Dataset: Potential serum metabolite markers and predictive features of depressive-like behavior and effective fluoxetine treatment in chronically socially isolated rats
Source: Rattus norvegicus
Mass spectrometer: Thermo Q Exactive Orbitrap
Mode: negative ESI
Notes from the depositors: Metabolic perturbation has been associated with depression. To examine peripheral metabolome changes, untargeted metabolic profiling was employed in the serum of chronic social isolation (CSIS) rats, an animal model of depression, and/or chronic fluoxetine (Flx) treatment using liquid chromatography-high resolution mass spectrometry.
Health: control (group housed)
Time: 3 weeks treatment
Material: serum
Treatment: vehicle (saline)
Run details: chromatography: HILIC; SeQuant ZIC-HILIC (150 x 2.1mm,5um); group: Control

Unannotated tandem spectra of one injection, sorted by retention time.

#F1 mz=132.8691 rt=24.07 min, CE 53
77.510 (12.8);
88.763 (14.5);
89.079 (14.2);
132.869 (100.0)

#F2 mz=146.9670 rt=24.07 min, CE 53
53.032 (3.1);
58.959 (3.7);
61.988 (100.0);
102.950 (5.4)

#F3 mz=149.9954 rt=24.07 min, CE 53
50.414 (75.0);
52.651 (73.5);
54.275 (71.1);
54.937 (73.8);
63.036 (75.7);
75.640 (97.7);
97.520 (87.7);
100.572 (86.9);
107.102 (88.3);
135.331 (100.0)

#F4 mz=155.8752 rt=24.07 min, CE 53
57.976 (100.0);
114.043 (17.8);
118.000 (20.8);
134.104 (19.4);
145.913 (20.9);
155.876 (42.1)

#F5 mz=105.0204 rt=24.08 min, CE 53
53.814 (69.5);
55.509 (76.8);
68.640 (81.4);
70.940 (84.9);
79.998 (82.9);
91.973 (100.0)

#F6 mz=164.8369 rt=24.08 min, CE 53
91.974 (100.0);
95.068 (68.7);
104.856 (75.3);
164.837 (95.1)

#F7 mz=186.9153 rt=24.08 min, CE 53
87.009 (100.0);
115.022 (69.4);
123.987 (60.2)

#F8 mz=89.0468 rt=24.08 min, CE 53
71.014 (100.0);
72.993 (15.0);
87.009 (58.1)

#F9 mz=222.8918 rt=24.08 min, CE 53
59.973 (67.6);
87.009 (100.0);
90.986 (68.7);
91.975 (82.5);
93.081 (72.0);
141.071 (74.9)

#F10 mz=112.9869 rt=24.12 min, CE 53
68.996 (100.0);
100.525 (12.2);
104.818 (11.6);
109.273 (11.7)

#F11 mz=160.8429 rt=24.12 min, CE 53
57.044 (19.6);
85.964 (23.7);
96.069 (20.9);
101.929 (27.1);
160.844 (100.0)

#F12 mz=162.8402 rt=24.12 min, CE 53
50.989 (27.6);
75.152 (26.0);
83.446 (31.3);
110.354 (26.6);
123.634 (27.9);
157.181 (31.2);
162.840 (100.0)

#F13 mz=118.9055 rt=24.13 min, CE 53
51.220 (85.5);
62.072 (83.1);
72.495 (89.2);
77.864 (93.9);
103.570 (100.0)

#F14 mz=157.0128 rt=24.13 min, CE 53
53.818 (13.5);
63.021 (14.7);
67.186 (14.0);
68.875 (13.6);
79.560 (14.4);
89.025 (100.0);
103.165 (17.5)

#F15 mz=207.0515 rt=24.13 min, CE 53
63.622 (75.4);
67.839 (92.3);
72.635 (93.7);
90.878 (82.9);
98.053 (89.1);
108.438 (95.7);
160.891 (100.0)

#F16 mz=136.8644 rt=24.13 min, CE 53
93.035 (100.0);
136.864 (60.3)

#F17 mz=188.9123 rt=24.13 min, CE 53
70.102 (63.4);
87.009 (100.0);
128.119 (66.3);
144.961 (78.2);
145.115 (67.7)

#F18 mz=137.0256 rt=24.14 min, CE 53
51.615 (20.5);
76.326 (22.4);
79.423 (23.5);
88.197 (28.0);
92.621 (26.0);
93.035 (100.0)

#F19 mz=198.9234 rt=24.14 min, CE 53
50.410 (72.8);
95.158 (94.9);
164.613 (88.3);
192.465 (100.0)

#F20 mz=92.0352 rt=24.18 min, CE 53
55.378 (7.3);
56.652 (6.7);
57.643 (6.4);
65.337 (6.7);
87.477 (7.5);
92.035 (100.0)

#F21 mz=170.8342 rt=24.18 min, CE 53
53.845 (10.1);
66.295 (9.9);
91.382 (12.7);
101.041 (11.3);
103.926 (11.3);
105.519 (11.5);
170.834 (100.0)

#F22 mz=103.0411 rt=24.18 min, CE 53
57.034 (46.0);
59.014 (100.0);
65.025 (21.8);
73.030 (45.4);
103.041 (76.3)

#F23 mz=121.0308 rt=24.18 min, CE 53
53.017 (17.5);
103.922 (21.1);
112.080 (20.9);
121.031 (100.0)

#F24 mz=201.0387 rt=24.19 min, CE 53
54.957 (15.8);
80.899 (22.1);
89.025 (100.0);
171.116 (21.9);
189.909 (21.1)

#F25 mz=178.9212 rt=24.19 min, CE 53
52.467 (69.6);
52.747 (56.7);
54.414 (66.2);
57.975 (100.0);
64.092 (87.5);
70.468 (71.2);
87.154 (65.0);
101.342 (71.6);
114.700 (88.6);
159.377 (85.3);
178.922 (99.9)

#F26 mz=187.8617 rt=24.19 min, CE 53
56.311 (67.6);
77.152 (72.7);
78.638 (89.5);
95.625 (72.2);
119.472 (80.2);
138.146 (75.8);
183.810 (100.0)

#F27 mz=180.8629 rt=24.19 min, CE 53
66.145 (80.3);
85.659 (76.7);
105.582 (84.6);
109.590 (100.0)

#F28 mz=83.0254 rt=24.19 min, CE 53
60.009 (49.2);
83.026 (100.0)

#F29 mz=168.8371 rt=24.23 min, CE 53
57.906 (11.8);
62.042 (12.9);
117.066 (12.1);
168.837 (100.0)

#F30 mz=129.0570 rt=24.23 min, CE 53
59.008 (61.2);
65.975 (59.7);
84.944 (100.0);
108.002 (71.6);
129.057 (70.9)

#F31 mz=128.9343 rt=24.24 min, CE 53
52.138 (67.3);
55.283 (75.3);
60.392 (60.4);
60.583 (70.7);
64.916 (70.2);
80.649 (79.8);
84.943 (100.0);
123.432 (80.4)

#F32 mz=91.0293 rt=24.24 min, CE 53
57.775 (27.7);
59.475 (22.5);
60.131 (28.2);
65.942 (25.8);
91.030 (100.0)

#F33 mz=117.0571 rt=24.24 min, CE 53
57.003 (47.7);
65.957 (35.7);
73.030 (61.9);
82.008 (46.8);
84.070 (48.7);
99.927 (100.0);
117.058 (59.9)

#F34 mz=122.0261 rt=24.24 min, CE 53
51.954 (36.1);
61.988 (39.6);
75.038 (42.5);
94.031 (63.0);
122.026 (100.0)

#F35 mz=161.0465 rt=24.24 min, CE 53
73.030 (100.0);
75.044 (74.3);
87.055 (76.3);
136.945 (78.9);
143.909 (78.3)

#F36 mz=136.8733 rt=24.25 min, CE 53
69.075 (13.0);
93.035 (100.0);
99.094 (12.6)

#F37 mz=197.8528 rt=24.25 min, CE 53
57.013 (13.4);
57.975 (19.7);
61.988 (100.0);
98.050 (17.6);
163.131 (17.2)

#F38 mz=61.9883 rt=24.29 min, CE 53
61.988 (100.0)

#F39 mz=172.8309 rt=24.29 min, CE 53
62.956 (17.8);
91.975 (20.5);
101.891 (21.5);
172.832 (100.0)

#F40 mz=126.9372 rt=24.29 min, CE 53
51.404 (30.8);
63.814 (33.3);
66.199 (31.5);
75.502 (33.1);
79.194 (36.5);
82.947 (100.0)

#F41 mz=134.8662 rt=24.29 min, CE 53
68.605 (9.9);
82.387 (10.9);
101.666 (11.8);
126.794 (12.6);
134.867 (100.0)

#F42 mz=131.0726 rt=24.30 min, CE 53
85.066 (100.0);
99.104 (42.9);
103.894 (40.5);
122.980 (41.0);
131.073 (70.8)

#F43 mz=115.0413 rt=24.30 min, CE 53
50.731 (73.9);
51.297 (64.1);
52.111 (68.3);
52.615 (73.8);
75.694 (100.0);
79.591 (73.4);
83.451 (79.4)

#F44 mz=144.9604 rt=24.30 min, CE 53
51.021 (82.1);
64.997 (81.6);
69.943 (81.9);
91.976 (100.0)

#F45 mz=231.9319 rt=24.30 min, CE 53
55.496 (79.7);
69.249 (84.2);
70.965 (81.2);
100.831 (90.1);
111.451 (90.8);
169.566 (100.0)

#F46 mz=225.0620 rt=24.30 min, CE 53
62.905 (72.2);
87.009 (100.0);
88.902 (77.8);
91.976 (67.4);
188.912 (71.6)

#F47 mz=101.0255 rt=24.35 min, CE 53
55.213 (88.0);
60.757 (77.9);
68.548 (100.0)

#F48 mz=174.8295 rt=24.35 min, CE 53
58.893 (18.6);
90.972 (55.5);
91.977 (20.3);
118.968 (64.3);
146.963 (100.0);
174.829 (95.9)

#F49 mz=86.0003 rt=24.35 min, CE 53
69.945 (52.1);
73.541 (46.5);
80.379 (46.7);
84.175 (42.0);
86.000 (100.0)

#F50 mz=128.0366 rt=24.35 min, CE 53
52.624 (58.3);
54.103 (46.1);
79.449 (60.0);
122.556 (69.5);
128.036 (100.0)

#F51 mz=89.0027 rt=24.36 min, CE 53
71.014 (100.0);
87.010 (65.8)
